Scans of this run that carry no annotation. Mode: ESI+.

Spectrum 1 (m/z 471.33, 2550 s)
peaks = [
    (120.00,178),
    (166.59,293),
    (188.95,146),
    (295.80,146),
    (333.03,204),
    (371.32,141),
    (405.29,167),
    (443.34,183),
    (467.10,152),
    (468.10,586),
    (468.31,251),
    (469.09,649),
    (469.12,314),
    (469.32,199),
    (469.41,209),
    (471.04,188),
    (471.33,999),
    (471.36,759)
]

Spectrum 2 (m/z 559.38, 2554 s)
peaks = [
    (53.17,178),
    (177.11,178),
    (188.82,162),
    (220.00,138),
    (220.87,146),
    (284.29,115),
    (361.28,126),
    (365.13,178),
    (387.28,154),
    (494.62,134),
    (538.47,142),
    (538.53,233),
    (556.37,118),
    (556.54,138),
    (557.35,146),
    (557.43,118),
    (557.53,162),
    (559.39,999)
]

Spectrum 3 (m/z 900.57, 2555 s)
peaks = [
    (146.98,470),
    (248.25,317),
    (464.24,276),
    (627.52,400),
    (649.51,458),
    (650.54,417),
    (650.96,294),
    (719.49,388),
    (768.52,335),
    (773.52,535),
    (774.50,317),
    (822.52,341),
    (830.56,282),
    (832.57,999),
    (898.51,341),
    (898.58,364),
    (898.63,417),
    (900.55,987)
]

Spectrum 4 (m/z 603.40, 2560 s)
peaks = [
    (104.10,113),
    (197.00,150),
    (229.00,108),
    (232.20,103),
    (248.12,134),
    (445.39,97),
    (480.58,100),
    (542.34,105),
    (543.31,103),
    (557.42,97),
    (586.90,95),
    (598.90,131),
    (599.89,118),
    (600.39,197),
    (600.89,137),
    (601.41,103),
    (601.48,213),
    (603.41,999)
]

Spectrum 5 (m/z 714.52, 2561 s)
peaks = [
    (95.09,357),
    (96.08,196),
    (136.12,266),
    (137.14,204),
    (146.99,223),
    (184.07,999),
    (281.28,219),
    (303.85,266),
    (306.28,227),
    (361.29,215),
    (382.23,219),
    (551.48,200),
    (573.48,596),
    (574.50,329),
    (575.50,596),
    (712.49,411),
    (712.56,270),
    (714.54,360)
]

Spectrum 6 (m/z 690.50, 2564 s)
peaks = [
    (81.27,248),
    (93.07,172),
    (106.57,212),
    (109.10,176),
    (115.26,188),
    (116.04,184),
    (184.07,999),
    (215.14,192),
    (237.21,168),
    (240.23,172),
    (269.64,212),
    (541.52,176),
    (549.49,823),
    (550.48,428),
    (620.92,208),
    (654.69,176),
    (687.45,176),
    (690.51,292)
]

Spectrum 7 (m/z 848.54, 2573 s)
peaks = [
    (55.68,257),
    (118.37,336),
    (146.98,930),
    (162.96,406),
    (184.07,955),
    (576.50,465),
    (597.48,311),
    (598.49,257),
    (599.49,425),
    (721.48,331),
    (722.47,287),
    (724.49,257),
    (781.54,277),
    (786.50,277),
    (832.57,509),
    (833.58,282),
    (834.62,272),
    (848.54,999)
]

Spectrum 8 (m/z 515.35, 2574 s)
peaks = [
    (132.05,111),
    (184.10,120),
    (218.26,81),
    (303.13,95),
    (384.77,100),
    (387.30,89),
    (402.51,75),
    (439.73,86),
    (461.36,142),
    (469.36,117),
    (495.83,92),
    (511.81,83),
    (512.33,89),
    (513.36,161),
    (513.41,92),
    (515.20,86),
    (515.35,999),
    (515.46,95)
]

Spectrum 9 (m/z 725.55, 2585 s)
peaks = [
    (125.13,277),
    (146.98,999),
    (149.14,292),
    (184.07,584),
    (364.26,569),
    (371.84,394),
    (523.46,712),
    (530.44,271),
    (542.50,307),
    (544.50,466),
    (545.45,348),
    (669.48,379),
    (721.51,983),
    (721.57,297),
    (722.51,430),
    (722.64,287),
    (723.52,518),
    (725.55,686)
]

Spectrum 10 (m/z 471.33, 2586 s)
peaks = [
    (199.16,41),
    (278.15,38),
    (378.17,128),
    (380.31,94),
    (386.99,150),
    (436.21,41),
    (468.30,147),
    (469.32,100),
    (469.40,144),
    (471.18,72),
    (471.34,999),
    (471.39,128),
    (471.47,41),
    (471.67,47)
]

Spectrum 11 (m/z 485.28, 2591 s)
peaks = [
    (155.07,221),
    (234.02,221),
    (278.18,279),
    (307.26,305),
    (328.24,246),
    (425.25,305),
    (442.30,337),
    (467.35,357),
    (479.47,246),
    (481.91,182),
    (482.27,227),
    (482.34,175),
    (482.90,370),
    (483.30,357),
    (483.38,279),
    (485.28,999),
    (485.35,513),
    (485.39,175)
]

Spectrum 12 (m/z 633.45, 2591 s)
peaks = [
    (119.08,145),
    (137.11,164),
    (283.47,89),
    (369.02,147),
    (407.19,111),
    (497.20,111),
    (507.34,161),
    (546.52,89),
    (556.50,81),
    (560.74,120),
    (572.49,100),
    (630.29,89),
    (630.33,86),
    (630.45,89),
    (631.32,83),
    (631.50,128),
    (631.56,120),
    (633.45,999)
]

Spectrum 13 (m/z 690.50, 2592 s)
peaks = [
    (96.09,160),
    (142.02,164),
    (184.08,665),
    (185.53,174),
    (237.22,183),
    (264.29,187),
    (280.27,318),
    (321.38,157),
    (434.26,160),
    (510.50,170),
    (528.49,193),
    (549.49,999),
    (550.49,380),
    (555.20,180),
    (606.42,170),
    (608.43,170),
    (687.49,164),
    (690.51,223)
]

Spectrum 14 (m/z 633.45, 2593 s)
peaks = [
    (235.66,105),
    (266.28,72),
    (267.27,88),
    (268.28,103),
    (286.68,123),
    (339.23,75),
    (523.28,75),
    (525.10,129),
    (533.80,77),
    (569.29,79),
    (570.13,83),
    (598.40,94),
    (629.42,83),
    (631.44,118),
    (631.48,79),
    (633.16,81),
    (633.31,85),
    (633.45,999)
]

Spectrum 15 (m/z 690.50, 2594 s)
peaks = [
    (108.71,305),
    (146.98,344),
    (184.07,838),
    (185.10,289),
    (237.25,305),
    (421.33,294),
    (443.98,255),
    (454.31,244),
    (459.16,322),
    (463.21,322),
    (547.47,278),
    (549.49,999),
    (550.48,544),
    (551.51,355),
    (605.42,566),
    (664.42,244),
    (669.38,316),
    (690.51,289)
]

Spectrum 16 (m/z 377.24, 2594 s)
peaks = [
    (56.74,46),
    (133.01,181),
    (375.28,98),
    (375.33,83),
    (377.24,999),
    (377.33,72)
]

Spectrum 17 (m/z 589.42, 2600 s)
peaks = [
    (288.39,136),
    (378.25,121),
    (473.94,129),
    (515.52,129),
    (550.36,121),
    (553.89,140),
    (554.36,284),
    (554.86,163),
    (555.37,178),
    (555.65,125),
    (556.38,212),
    (583.09,182),
    (587.27,136),
    (587.42,314),
    (587.51,148),
    (589.24,136),
    (589.43,999),
    (589.52,151)
]

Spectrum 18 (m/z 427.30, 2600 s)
peaks = [
    (71.03,24),
    (104.90,155),
    (108.38,206),
    (137.14,210),
    (150.05,48),
    (166.12,170),
    (202.05,143),
    (205.71,186),
    (213.50,99),
    (214.74,159),
    (327.29,75),
    (424.28,166),
    (425.28,385),
    (425.36,147),
    (427.13,115),
    (427.30,999)
]

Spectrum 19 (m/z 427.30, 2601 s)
peaks = [
    (257.19,102),
    (286.05,28),
    (292.30,190),
    (425.29,157),
    (425.37,194),
    (427.30,999)
]

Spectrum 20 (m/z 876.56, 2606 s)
peaks = [
    (126.13,227),
    (146.98,661),
    (177.06,236),
    (184.08,222),
    (238.05,261),
    (517.47,265),
    (561.47,227),
    (625.51,275),
    (693.48,685),
    (694.48,280),
    (749.52,314),
    (750.50,294),
    (782.59,333),
    (809.59,280),
    (818.49,246),
    (873.54,362),
    (874.56,304),
    (876.55,999)
]

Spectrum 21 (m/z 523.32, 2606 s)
peaks = [
    (72.90,273),
    (103.70,185),
    (150.00,185),
    (184.07,229),
    (298.35,151),
    (311.09,161),
    (354.95,234),
    (377.22,171),
    (381.30,288),
    (436.38,239),
    (463.43,185),
    (485.34,171),
    (497.40,224),
    (514.35,161),
    (521.25,210),
    (523.33,999),
    (523.44,210),
    (523.64,195)
]

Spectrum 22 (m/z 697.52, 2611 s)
peaks = [
    (146.98,808),
    (158.96,369),
    (181.18,312),
    (184.08,397),
    (203.18,262),
    (239.12,298),
    (412.29,262),
    (474.50,234),
    (514.46,716),
    (515.46,234),
    (518.41,298),
    (580.37,312),
    (639.45,255),
    (693.51,241),
    (693.55,276),
    (695.48,269),
    (697.52,999),
    (697.56,609)
]

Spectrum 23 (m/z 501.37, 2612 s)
peaks = [
    (45.53,116),
    (95.08,114),
    (169.08,114),
    (226.95,77),
    (232.72,69),
    (257.12,60),
    (304.02,80),
    (418.24,80),
    (457.14,86),
    (457.32,84),
    (465.29,58),
    (466.16,71),
    (469.28,58),
    (475.41,62),
    (498.80,90),
    (499.34,80),
    (499.44,58),
    (501.37,999)
]

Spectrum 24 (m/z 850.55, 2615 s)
peaks = [
    (146.98,779),
    (184.08,659),
    (418.80,258),
    (467.26,375),
    (576.50,336),
    (597.48,357),
    (598.48,331),
    (599.49,331),
    (600.50,456),
    (600.53,306),
    (673.50,284),
    (721.48,581),
    (724.51,280),
    (780.55,577),
    (782.57,659),
    (783.57,336),
    (848.54,999),
    (850.56,943)
]

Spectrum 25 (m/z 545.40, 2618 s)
peaks = [
    (132.04,42),
    (149.08,58),
    (191.98,61),
    (270.04,57),
    (282.31,51),
    (319.26,49),
    (367.31,55),
    (443.48,48),
    (473.68,44),
    (491.30,40),
    (510.87,44),
    (525.36,90),
    (543.26,45),
    (543.39,53),
    (545.13,46),
    (545.26,55),
    (545.33,45),
    (545.40,999)
]

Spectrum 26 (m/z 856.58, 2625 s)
peaks = [
    (146.98,374),
    (184.07,622),
    (243.21,128),
    (442.25,136),
    (519.48,138),
    (652.53,156),
    (653.53,187),
    (673.53,351),
    (674.51,177),
    (675.53,223),
    (676.52,146),
    (723.49,133),
    (758.56,187),
    (797.51,164),
    (799.51,149),
    (852.56,164),
    (854.57,143),
    (856.58,999)
]

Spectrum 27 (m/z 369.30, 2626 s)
peaks = [
    (107.08,112),
    (134.10,109),
    (142.64,115),
    (175.15,118),
    (211.41,118),
    (214.13,115),
    (243.13,151),
    (254.25,133),
    (283.27,145),
    (301.18,139),
    (312.11,136),
    (314.82,124),
    (335.24,130),
    (367.28,182),
    (367.31,176),
    (367.39,115),
    (369.30,999),
    (369.36,139)
]

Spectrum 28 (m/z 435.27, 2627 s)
peaks = [
    (251.14,232),
    (292.07,129),
    (346.39,210),
    (353.27,138),
    (376.27,107),
    (394.64,134),
    (396.38,76),
    (397.07,103),
    (397.16,45),
    (397.19,85),
    (397.58,94),
    (419.24,129),
    (430.51,71),
    (433.31,254),
    (433.36,263),
    (435.27,999),
    (435.37,103)
]

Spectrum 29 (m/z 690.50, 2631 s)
peaks = [
    (93.08,193),
    (135.11,179),
    (142.03,188),
    (184.07,444),
    (192.13,261),
    (219.20,179),
    (277.17,212),
    (446.03,232),
    (484.75,217),
    (549.49,999),
    (549.54,333),
    (550.49,265),
    (550.67,183),
    (551.49,198),
    (654.89,217),
    (687.39,222),
    (688.65,256),
    (690.51,309)
]

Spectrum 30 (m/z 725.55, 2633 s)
peaks = [
    (106.07,372),
    (109.10,408),
    (146.98,328),
    (184.07,839),
    (185.08,357),
    (208.64,372),
    (264.29,430),
    (279.27,328),
    (336.55,335),
    (523.46,328),
    (542.47,423),
    (544.51,379),
    (668.50,350),
    (686.44,401),
    (697.50,387),
    (698.54,335),
    (707.51,350),
    (725.54,999)
]

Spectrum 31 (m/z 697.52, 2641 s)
peaks = [
    (184.08,427),
    (205.06,427),
    (419.21,372),
    (438.30,490),
    (459.28,390),
    (474.47,318),
    (493.45,400),
    (514.46,436),
    (515.45,999),
    (517.38,372),
    (552.49,318),
    (638.44,454),
    (639.46,690),
    (640.42,354),
    (693.60,418),
    (694.51,363),
    (694.61,409),
    (697.52,681)
]

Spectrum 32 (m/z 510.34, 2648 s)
peaks = [
    (142.94,96),
    (184.10,83),
    (247.07,68),
    (254.64,106),
    (329.21,81),
    (369.33,81),
    (380.77,81),
    (430.28,101),
    (462.19,126),
    (471.09,61),
    (491.27,83),
    (499.33,126),
    (499.85,86),
    (501.04,33),
    (508.32,81),
    (508.37,126),
    (510.34,999)
]

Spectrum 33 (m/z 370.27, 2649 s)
peaks = [
    (84.24,192),
    (95.09,251),
    (115.07,290),
    (225.17,153),
    (233.23,197),
    (254.53,162),
    (268.28,177),
    (307.25,187),
    (318.17,285),
    (326.27,167),
    (335.25,187),
    (351.23,187),
    (351.34,143),
    (355.78,236),
    (368.27,231),
    (368.41,251),
    (368.44,251),
    (370.28,999)
]

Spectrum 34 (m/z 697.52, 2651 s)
peaks = [
    (164.00,276),
    (169.10,305),
    (184.07,312),
    (184.10,298),
    (266.26,305),
    (282.19,390),
    (336.23,312),
    (377.90,276),
    (515.33,340),
    (515.45,581),
    (553.53,319),
    (561.29,453),
    (631.38,319),
    (638.46,673),
    (639.39,333),
    (664.98,283),
    (697.52,999),
    (697.62,319)
]

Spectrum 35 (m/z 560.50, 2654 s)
peaks = [
    (222.12,207),
    (301.22,197),
    (302.22,303),
    (369.34,250),
    (422.30,218),
    (474.17,213),
    (474.35,181),
    (479.31,197),
    (480.78,218),
    (557.44,202),
    (557.47,330),
    (558.23,175),
    (558.44,239),
    (558.59,213),
    (558.93,186),
    (560.40,271),
    (560.50,999),
    (560.57,170)
]

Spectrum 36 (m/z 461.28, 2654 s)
peaks = [
    (150.13,96),
    (175.15,192),
    (264.32,160),
    (271.16,160),
    (303.25,230),
    (303.28,107),
    (304.29,144),
    (336.83,166),
    (373.24,187),
    (379.29,182),
    (399.31,160),
    (401.27,214),
    (402.29,171),
    (458.38,144),
    (459.31,278),
    (459.36,198),
    (461.29,999),
    (461.43,123)
]

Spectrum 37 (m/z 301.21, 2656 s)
peaks = [
    (117.09,622),
    (127.11,557),
    (151.02,704),
    (159.72,98),
    (211.13,688),
    (212.25,835),
    (219.04,606),
    (229.99,246),
    (269.10,98),
    (284.14,934),
    (301.12,852),
    (301.18,704),
    (301.21,999)
]

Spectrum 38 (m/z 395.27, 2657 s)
peaks = [
    (101.84,28),
    (110.10,180),
    (140.94,69),
    (155.06,240),
    (174.99,28),
    (181.75,28),
    (184.07,291),
    (211.44,157),
    (264.29,139),
    (279.72,264),
    (351.19,148),
    (364.96,190),
    (375.13,180),
    (378.95,134),
    (388.89,106),
    (393.22,199),
    (393.31,143),
    (395.28,999)
]

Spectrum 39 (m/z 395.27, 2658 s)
peaks = [
    (145.01,93),
    (162.46,68),
    (172.99,88),
    (176.45,90),
    (185.18,133),
    (196.44,73),
    (214.80,65),
    (282.45,95),
    (293.91,130),
    (313.26,70),
    (313.29,103),
    (316.60,143),
    (380.31,90),
    (393.21,213),
    (393.34,140),
    (395.28,999),
    (395.33,100),
    (395.37,83)
]

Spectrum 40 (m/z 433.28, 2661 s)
peaks = [
    (146.33,489),
    (148.06,416),
    (172.11,531),
    (190.13,541),
    (194.99,489),
    (201.12,552),
    (203.16,531),
    (231.15,510),
    (254.62,562),
    (262.76,468),
    (303.15,531),
    (317.17,468),
    (332.18,468),
    (389.22,479),
    (390.27,437),
    (417.24,448),
    (430.32,500),
    (433.29,999)
]

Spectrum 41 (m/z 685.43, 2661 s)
peaks = [
    (133.10,219),
    (236.21,226),
    (280.28,290),
    (284.32,219),
    (468.33,245),
    (547.45,239),
    (547.49,206),
    (549.46,316),
    (549.49,303),
    (583.20,200),
    (639.41,258),
    (681.61,226),
    (682.39,200),
    (683.38,245),
    (683.43,264),
    (685.45,999),
    (685.55,271),
    (685.60,239)
]

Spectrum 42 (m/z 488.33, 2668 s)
peaks = [
    (78.34,32),
    (95.72,221),
    (99.36,178),
    (139.56,157),
    (160.12,113),
    (185.06,167),
    (211.22,200),
    (276.94,151),
    (332.72,162),
    (422.29,113),
    (450.56,65),
    (485.37,238),
    (485.40,259),
    (486.39,189),
    (488.33,999),
    (488.66,70)
]

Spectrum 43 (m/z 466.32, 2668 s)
peaks = [
    (133.08,330),
    (196.66,46),
    (245.02,46),
    (258.77,46),
    (301.04,323),
    (318.10,46),
    (383.32,215),
    (395.27,184),
    (396.27,353),
    (397.26,207),
    (398.30,223),
    (401.36,154),
    (429.29,223),
    (463.32,400),
    (464.38,292),
    (466.31,999),
    (466.55,323)
]

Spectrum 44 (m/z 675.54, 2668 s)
peaks = [
    (66.50,298),
    (81.64,304),
    (125.00,230),
    (130.86,316),
    (184.07,999),
    (185.08,310),
    (220.22,323),
    (270.21,248),
    (301.20,304),
    (301.22,254),
    (311.26,205),
    (340.28,211),
    (365.27,230),
    (390.29,230),
    (459.29,211),
    (675.47,348),
    (675.54,552),
    (675.67,236)
]

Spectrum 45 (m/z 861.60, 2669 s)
peaks = [
    (146.98,336),
    (183.58,146),
    (184.07,999),
    (217.19,135),
    (397.53,146),
    (417.85,135),
    (496.33,130),
    (613.52,135),
    (675.53,500),
    (676.53,229),
    (677.58,143),
    (768.54,130),
    (794.59,148),
    (799.53,174),
    (857.58,265),
    (858.58,741),
    (859.61,681),
    (861.59,187)
]

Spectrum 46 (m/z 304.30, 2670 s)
peaks = [
    (78.50,33),
    (91.06,269),
    (114.71,236),
    (132.09,170),
    (136.11,280),
    (160.06,33),
    (165.42,203),
    (212.14,302),
    (212.23,236),
    (213.23,148),
    (222.10,258),
    (263.57,192),
    (265.86,263),
    (269.64,313),
    (302.22,291),
    (302.31,187),
    (304.30,999)
]

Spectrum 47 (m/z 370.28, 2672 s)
peaks = [
    (107.09,273),
    (111.11,174),
    (131.33,139),
    (155.08,134),
    (189.17,249),
    (246.14,184),
    (259.25,209),
    (266.29,268),
    (272.47,174),
    (283.28,139),
    (301.25,169),
    (316.72,144),
    (319.09,149),
    (327.23,174),
    (368.44,174),
    (368.59,104),
    (370.28,999),
    (370.61,199)
]

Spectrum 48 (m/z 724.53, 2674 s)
peaks = [
    (67.14,172),
    (115.28,179),
    (146.98,310),
    (178.20,193),
    (184.07,999),
    (185.08,176),
    (523.47,210),
    (541.47,324),
    (542.49,234),
    (544.51,220),
    (667.89,176),
    (685.42,386),
    (720.59,193),
    (721.51,365),
    (721.60,245),
    (722.57,214),
    (724.48,282),
    (724.52,376)
]

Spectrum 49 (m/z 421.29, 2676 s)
peaks = [
    (155.70,123),
    (193.56,126),
    (268.61,90),
    (306.31,18),
    (306.45,72),
    (316.28,18),
    (418.28,51),
    (419.39,81),
    (421.20,99),
    (421.29,999)
]

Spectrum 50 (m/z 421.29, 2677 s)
peaks = [
    (94.29,104),
    (166.06,123),
    (168.00,83),
    (169.15,78),
    (180.95,62),
    (214.11,14),
    (214.77,14),
    (255.58,95),
    (340.31,107),
    (355.79,66),
    (413.57,78),
    (416.40,45),
    (419.27,90),
    (421.21,183),
    (421.29,999),
    (421.34,81),
    (421.54,62)
]

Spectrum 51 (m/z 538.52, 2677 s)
peaks = [
    (67.17,90),
    (85.99,75),
    (95.08,89),
    (137.06,74),
    (222.40,77),
    (252.27,179),
    (255.77,74),
    (264.27,999),
    (265.27,315),
    (266.28,97),
    (282.28,269),
    (282.33,74),
    (283.29,75),
    (502.49,128),
    (520.51,996),
    (521.51,682),
    (522.56,110),
    (538.57,103)
]

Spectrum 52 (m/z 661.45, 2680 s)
peaks = [
    (184.08,76),
    (470.86,106),
    (503.49,182),
    (557.75,110),
    (577.38,114),
    (597.38,110),
    (627.09,190),
    (634.47,84),
    (651.69,91),
    (654.41,72),
    (658.39,167),
    (658.50,103),
    (659.24,133),
    (659.40,129),
    (659.54,84),
    (659.58,190),
    (661.35,140),
    (661.45,999)
]

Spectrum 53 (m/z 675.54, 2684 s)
peaks = [
    (62.18,155),
    (81.59,115),
    (85.03,177),
    (104.11,188),
    (125.14,224),
    (184.07,999),
    (185.08,162),
    (309.24,126),
    (311.26,198),
    (339.29,115),
    (357.28,155),
    (364.25,166),
    (396.38,141),
    (409.32,144),
    (533.51,126),
    (672.42,180),
    (673.45,224),
    (675.54,451)
]

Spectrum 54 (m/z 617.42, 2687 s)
peaks = [
    (218.59,146),
    (227.19,150),
    (280.27,120),
    (328.23,91),
    (405.51,222),
    (410.68,113),
    (459.65,131),
    (476.37,171),
    (556.34,102),
    (561.92,135),
    (602.61,153),
    (614.46,98),
    (614.64,128),
    (615.37,131),
    (615.53,106),
    (615.62,87),
    (617.42,999),
    (617.52,284)
]

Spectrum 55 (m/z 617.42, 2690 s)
peaks = [
    (146.24,25),
    (197.97,25),
    (222.21,25),
    (268.11,175),
    (478.19,92),
    (509.47,137),
    (541.54,117),
    (559.35,254),
    (573.43,117),
    (613.93,96),
    (614.45,158),
    (614.91,200),
    (615.36,208),
    (615.49,200),
    (615.58,137),
    (617.36,221),
    (617.42,999),
    (617.52,262)
]

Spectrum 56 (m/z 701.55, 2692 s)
peaks = [
    (80.76,71),
    (94.88,51),
    (107.03,45),
    (148.55,54),
    (176.66,69),
    (178.03,56),
    (184.07,999),
    (184.28,60),
    (185.08,73),
    (186.08,89),
    (292.09,64),
    (435.48,53),
    (448.32,48),
    (516.49,65),
    (524.36,51),
    (698.52,113),
    (701.50,55),
    (701.55,219)
]

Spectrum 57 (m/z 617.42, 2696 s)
peaks = [
    (46.08,275),
    (149.04,280),
    (264.27,245),
    (340.39,170),
    (381.99,150),
    (404.36,275),
    (499.36,150),
    (500.36,155),
    (571.41,145),
    (611.04,170),
    (614.42,145),
    (614.49,220),
    (614.74,245),
    (615.38,180),
    (615.46,190),
    (617.11,215),
    (617.43,999),
    (617.52,160)
]

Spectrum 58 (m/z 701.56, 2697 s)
peaks = [
    (47.64,68),
    (66.69,69),
    (69.33,58),
    (86.86,75),
    (98.98,60),
    (113.09,59),
    (125.00,58),
    (126.97,57),
    (130.93,50),
    (151.57,53),
    (177.15,52),
    (179.24,51),
    (183.58,61),
    (184.07,999),
    (185.07,68),
    (186.08,89),
    (335.28,61),
    (701.56,185)
]

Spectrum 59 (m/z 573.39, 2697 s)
peaks = [
    (96.47,123),
    (149.04,175),
    (249.10,119),
    (257.13,100),
    (261.13,139),
    (304.33,100),
    (304.76,135),
    (444.37,131),
    (463.57,171),
    (515.43,255),
    (520.21,159),
    (553.40,167),
    (570.42,88),
    (571.43,159),
    (573.27,111),
    (573.34,147),
    (573.40,999),
    (573.78,76)
]

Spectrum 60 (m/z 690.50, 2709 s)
peaks = [
    (93.06,270),
    (135.12,321),
    (184.08,416),
    (219.21,262),
    (252.23,357),
    (280.26,343),
    (313.30,365),
    (479.04,365),
    (547.49,241),
    (549.48,722),
    (549.81,226),
    (550.49,999),
    (550.61,343),
    (551.50,321),
    (574.39,248),
    (580.16,365),
    (631.46,241),
    (690.52,554)
]

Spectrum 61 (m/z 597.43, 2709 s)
peaks = [
    (315.14,221),
    (341.72,123),
    (402.32,208),
    (425.26,110),
    (425.29,292),
    (435.52,91),
    (491.48,149),
    (532.43,195),
    (546.15,149),
    (564.53,117),
    (582.51,246),
    (585.18,208),
    (592.30,71),
    (595.35,298),
    (595.39,208),
    (597.44,999),
    (597.51,279),
    (597.56,175)
]

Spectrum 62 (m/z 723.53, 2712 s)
peaks = [
    (76.50,228),
    (103.59,245),
    (149.09,269),
    (154.91,222),
    (184.08,999),
    (336.26,210),
    (540.46,514),
    (541.46,403),
    (664.47,251),
    (666.49,216),
    (720.44,222),
    (720.58,427),
    (720.63,304),
    (721.47,783),
    (721.51,327),
    (721.58,245),
    (723.45,286),
    (723.55,683)
]

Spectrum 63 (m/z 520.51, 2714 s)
peaks = [
    (96.54,211),
    (104.79,194),
    (184.07,211),
    (217.77,216),
    (253.28,203),
    (256.27,211),
    (263.75,270),
    (264.27,999),
    (265.26,220),
    (265.29,216),
    (282.28,198),
    (490.53,194),
    (502.49,333),
    (503.51,320),
    (517.38,185),
    (518.38,185),
    (518.83,189),
    (520.51,378)
]

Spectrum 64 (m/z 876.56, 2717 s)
peaks = [
    (146.98,999),
    (335.22,325),
    (350.22,357),
    (486.25,357),
    (603.54,341),
    (624.51,389),
    (626.51,412),
    (748.49,420),
    (750.56,547),
    (760.59,500),
    (803.56,476),
    (806.67,357),
    (807.54,341),
    (808.57,460),
    (808.68,317),
    (809.60,349),
    (874.57,404),
    (876.57,389)
]

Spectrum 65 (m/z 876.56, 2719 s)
peaks = [
    (184.07,749),
    (276.69,282),
    (452.13,306),
    (623.50,322),
    (623.66,298),
    (625.51,298),
    (626.51,427),
    (747.47,298),
    (749.48,298),
    (782.58,298),
    (808.58,475),
    (808.69,387),
    (809.58,346),
    (810.60,443),
    (872.58,338),
    (874.54,314),
    (876.57,999),
    (876.76,459)
]

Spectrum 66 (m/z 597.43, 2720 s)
peaks = [
    (146.99,253),
    (156.10,185),
    (293.04,68),
    (337.34,195),
    (395.34,195),
    (420.36,210),
    (500.06,29),
    (529.38,73),
    (577.51,122),
    (592.88,141),
    (594.81,141),
    (595.39,200),
    (595.44,185),
    (597.43,999),
    (597.52,127)
]

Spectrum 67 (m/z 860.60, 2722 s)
peaks = [
    (87.54,257),
    (146.98,428),
    (149.13,257),
    (184.08,868),
    (184.10,257),
    (185.07,251),
    (241.14,320),
    (262.05,280),
    (589.54,274),
    (673.51,365),
    (675.51,394),
    (676.53,508),
    (677.53,268),
    (780.57,525),
    (799.52,263),
    (858.59,999),
    (858.64,400),
    (860.61,365)
]

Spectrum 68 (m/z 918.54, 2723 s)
peaks = [
    (148.99,288),
    (296.07,295),
    (301.88,261),
    (561.53,396),
    (599.51,309),
    (647.53,329),
    (665.56,315),
    (723.48,476),
    (780.55,530),
    (781.55,261),
    (782.57,999),
    (782.67,288),
    (783.57,463),
    (849.54,275),
    (863.48,322),
    (916.53,261),
    (918.50,436),
    (918.53,422)
]

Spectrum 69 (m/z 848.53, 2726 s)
peaks = [
    (146.98,999),
    (184.07,544),
    (575.51,438),
    (576.51,391),
    (578.53,476),
    (597.48,429),
    (599.50,995),
    (600.51,310),
    (600.56,332),
    (648.51,310),
    (669.48,948),
    (723.48,366),
    (724.49,315),
    (780.54,387),
    (781.56,319),
    (782.55,825),
    (783.58,387),
    (848.54,748)
]

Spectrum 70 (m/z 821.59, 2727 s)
peaks = [
    (89.45,208),
    (146.98,234),
    (184.07,333),
    (515.25,191),
    (549.48,162),
    (575.48,181),
    (642.53,168),
    (643.47,287),
    (670.50,168),
    (756.56,191),
    (761.58,224),
    (782.56,284),
    (783.55,323),
    (784.58,214),
    (786.60,409),
    (809.60,221),
    (819.58,171),
    (821.59,999)
]

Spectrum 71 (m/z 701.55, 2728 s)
peaks = [
    (92.98,82),
    (96.77,63),
    (107.46,63),
    (112.00,79),
    (123.11,77),
    (171.83,71),
    (174.09,69),
    (184.07,999),
    (184.11,64),
    (185.08,114),
    (263.17,74),
    (326.28,68),
    (336.24,95),
    (399.26,63),
    (451.30,68),
    (520.50,63),
    (636.34,60),
    (701.56,245)
]

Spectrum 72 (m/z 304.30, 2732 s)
peaks = [
    (50.13,74),
    (50.29,28),
    (91.05,189),
    (125.02,230),
    (156.10,28),
    (165.91,74),
    (189.89,124),
    (213.24,193),
    (295.15,203),
    (301.85,226),
    (304.15,203),
    (304.29,999),
    (304.36,37)
]

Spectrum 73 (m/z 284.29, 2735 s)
peaks = [
    (80.59,142),
    (91.81,19),
    (96.90,38),
    (119.27,132),
    (151.86,19),
    (186.06,107),
    (214.22,113),
    (244.01,19),
    (244.16,69),
    (284.16,129),
    (284.30,999),
    (284.34,107)
]

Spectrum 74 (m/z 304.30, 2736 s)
peaks = [
    (168.45,235),
    (175.74,36),
    (212.23,229),
    (213.25,253),
    (215.14,36),
    (217.12,138),
    (304.30,999),
    (304.36,211),
    (304.40,90)
]

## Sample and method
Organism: Mus musculus
Acquired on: maXis
Material: intestine
Study: Autism MIA mouse model 20140808
Keywords: proteomics
MassIVE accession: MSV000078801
